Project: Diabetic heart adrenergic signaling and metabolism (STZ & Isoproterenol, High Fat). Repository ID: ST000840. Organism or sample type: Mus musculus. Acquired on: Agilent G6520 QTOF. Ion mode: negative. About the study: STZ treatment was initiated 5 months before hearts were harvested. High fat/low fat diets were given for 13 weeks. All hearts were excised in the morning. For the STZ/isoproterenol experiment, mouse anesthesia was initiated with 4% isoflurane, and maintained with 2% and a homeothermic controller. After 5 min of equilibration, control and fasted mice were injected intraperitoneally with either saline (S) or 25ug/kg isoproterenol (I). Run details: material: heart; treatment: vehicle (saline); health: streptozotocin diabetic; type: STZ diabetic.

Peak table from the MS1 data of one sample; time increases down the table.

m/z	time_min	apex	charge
407.245	3.88	2.6e3	1
231.202	3.88	1.5e3	-
313.210	3.88	1.3e3	-
588.450	3.90	2.6e3	-
959.619	3.90	1.6e3	-
337.085	3.90	1.3e3	-
925.468	3.90	1.1e3	-
221.147	3.90	1.0e3	-
653.438	3.91	1.4e3	1
946.599	3.91	1.3e3	-
397.220	3.91	1.2e3	-
423.234	3.91	1.1e3	-
539.267	3.93	2.7e3	-
319.250	3.93	1.9e3	-
177.159	3.93	1.7e3	-
629.437	3.93	1.7e3	-
724.508	3.93	1.1e3	-
776.497	3.93	9.8e2	-
875.541	3.95	1.8e3	-
1161.793	3.95	1.3e3	-
630.450	3.95	1.1e3	-
829.527	3.95	1.1e3	-
482.277	3.95	1.1e3	-
363.313	3.96	3.6e3	-
297.133	3.96	1.8e3	-
631.452	3.96	1.8e3	-
633.468	3.96	1.3e3	-
900.550	3.98	3.6e3	1
632.466	3.98	1.7e3	-
339.306	3.98	1.6e3	-
656.550	3.98	1.1e3	-
1139.811	3.98	9.5e2	-
259.234	4.00	4.2e3	-
321.241	4.00	2.5e3	-
318.235	4.00	1.5e3	-
505.296	4.00	9.2e2	-
924.466	4.01	2.1e3	-
198.999	4.01	1.1e3	-
744.451	4.01	1.1e3	-
485.295	4.03	4.3e3	1
323.284	4.03	2.9e3	-
605.437	4.03	2.1e3	-
489.328	4.03	1.6e3	-
1138.810	4.03	1.3e3	-
291.225	4.05	2.5e3	-
341.203	4.06	3.4e3	-
946.609	4.06	3.0e3	-
289.205	4.06	2.6e3	-
131.029	4.06	1.8e3	-
340.196	4.06	1.6e3	-
325.293	4.08	1.6e3	-
821.516	4.10	2.2e3	-
1130.749	4.10	2.2e3	1
343.219	4.11	2.8e3	-
118.072	4.11	1.5e3	-
815.518	4.13	3.9e3	-
107.031	4.13	1.9e3	-
263.229	4.13	1.5e3	-
745.480	4.15	4.1e3	-
143.030	4.15	3.7e3	-
101.020	4.15	2.6e3	-
286.259	4.15	2.6e3	-
632.474	4.15	2.1e3	-
318.996	4.15	1.7e3	-
174.024	4.15	1.6e3	-
298.272	4.16	4.2e3	-
316.209	4.16	2.1e3	-
585.468	4.18	3.4e3	-
379.233	4.18	2.7e3	-
71.011	4.18	2.6e3	-
746.488	4.20	3.1e3	-
1088.794	4.20	1.8e3	-
592.348	4.20	1.7e3	-
804.515	4.20	1.5e3	-
724.507	4.20	1.4e3	-
369.106	4.21	3.4e3	-
1037.833	4.21	2.8e3	1
491.292	4.21	2.4e3	-
347.216	4.21	2.2e3	-
1116.825	4.21	2.1e3	1
685.376	4.21	2.0e3	-
797.511	4.21	1.9e3	-
418.282	4.23	4.2e3	-
789.521	4.23	2.4e3	-
826.498	4.23	2.0e3	-
849.499	4.23	1.7e3	-
777.490	4.25	4.3e3	1
1070.754	4.25	3.4e3	1
743.460	4.25	3.3e3	1
1092.771	4.25	2.5e3	1
822.528	4.25	2.0e3	-
597.413	4.25	1.9e3	-
579.423	4.25	1.6e3	-
261.214	4.26	3.6e3	-
351.314	4.26	3.4e3	-
1058.751	4.26	1.6e3	-
784.471	4.28	4.1e3	1
848.495	4.28	2.7e3	-
1082.751	4.28	2.5e3	-
1106.749	4.29	4.0e3	1
1060.765	4.29	3.6e3	1
325.299	4.29	3.5e3	-
819.505	4.29	1.8e3	-
353.197	4.29	1.5e3	-
237.214	4.31	2.8e3	-
1198.188	4.31	2.4e3	-
333.200	4.31	2.2e3	-
828.513	4.31	1.4e3	-
475.277	4.33	1.9e3	-
394.283	4.33	1.6e3	-
573.396	4.33	1.5e3	-
924.466	4.33	1.4e3	-
433.267	4.33	1.3e3	-
338.224	4.33	9.4e2	-
945.608	4.34	4.2e3	-
263.194	4.34	2.7e3	-
850.515	4.34	2.3e3	1
467.301	4.34	2.2e3	1
892.540	4.34	1.6e3	-
431.250	4.34	1.3e3	-
947.604	4.34	1.2e3	-
537.303	4.34	1.2e3	-
869.530	4.34	8.3e2	-
239.120	4.36	2.4e3	-
325.207	4.36	1.6e3	-
872.560	4.36	1.6e3	-
876.548	4.36	1.5e3	-
661.378	4.36	1.4e3	-
195.131	4.36	1.3e3	-
203.173	4.36	1.2e3	-
1174.190	4.36	1.1e3	-
210.067	4.36	1.1e3	-
862.533	4.36	1.0e3	-
896.608	4.36	8.2e2	-
557.272	4.38	3.4e3	1
271.105	4.38	2.8e3	-
205.188	4.38	2.2e3	-
146.076	4.38	1.5e3	-
283.021	4.38	1.5e3	-
733.458	4.38	9.4e2	-
535.289	4.39	2.6e3	-
294.206	4.39	2.5e3	-
533.271	4.39	1.3e3	-
995.560	4.39	8.7e2	-
291.187	4.41	2.5e3	-
959.950	4.41	1.2e3	-
120.034	4.41	1.2e3	-
383.266	4.41	9.8e2	-
326.303	4.41	8.1e2	-
124.002	4.43	2.8e3	-
599.216	4.43	2.5e3	-
512.292	4.43	2.3e3	-
346.236	4.43	1.8e3	-
407.145	4.43	1.4e3	-
602.470	4.43	1.1e3	-
923.471	4.43	1.0e3	-
525.272	4.43	9.9e2	-
125.019	4.43	9.4e2	-
922.594	4.43	8.7e2	-
532.256	4.43	8.4e2	-
271.218	4.44	3.9e3	-
156.058	4.44	1.7e3	-
1148.176	4.44	1.3e3	1
479.162	4.44	1.0e3	-
289.051	4.44	9.7e2	-
439.278	4.44	8.8e2	-
797.507	4.44	8.6e2	-
838.527	4.46	8.2e2	-
285.089	4.48	2.7e3	-
332.255	4.48	1.1e3	-
224.057	4.48	1.0e3	-
313.219	4.48	9.9e2	-
235.159	4.48	8.8e2	-
366.334	4.49	3.1e3	1
325.217	4.49	1.7e3	-
190.980	4.49	1.5e3	-
921.599	4.49	1.4e3	-
321.230	4.51	3.3e3	-
1037.047	4.51	2.3e3	1
237.177	4.51	2.2e3	-
198.067	4.51	2.1e3	-
134.889	4.51	1.2e3	-
223.979	4.51	1.2e3	-
168.018	4.53	1.4e3	-
147.990	4.53	9.8e2	-
1017.552	4.53	8.9e2	-
360.995	4.53	8.8e2	-
557.341	4.53	8.8e2	-
286.093	4.53	8.3e2	-
309.200	4.56	3.3e3	-
118.072	4.56	3.1e3	-
285.093	4.56	2.7e3	-
531.259	4.56	2.2e3	1
359.211	4.56	1.4e3	-
233.145	4.56	1.4e3	-
319.070	4.56	1.2e3	-
285.255	4.58	1.0e3	-
604.549	4.58	9.6e2	-
961.608	4.61	1.7e3	1
211.161	4.61	1.6e3	-
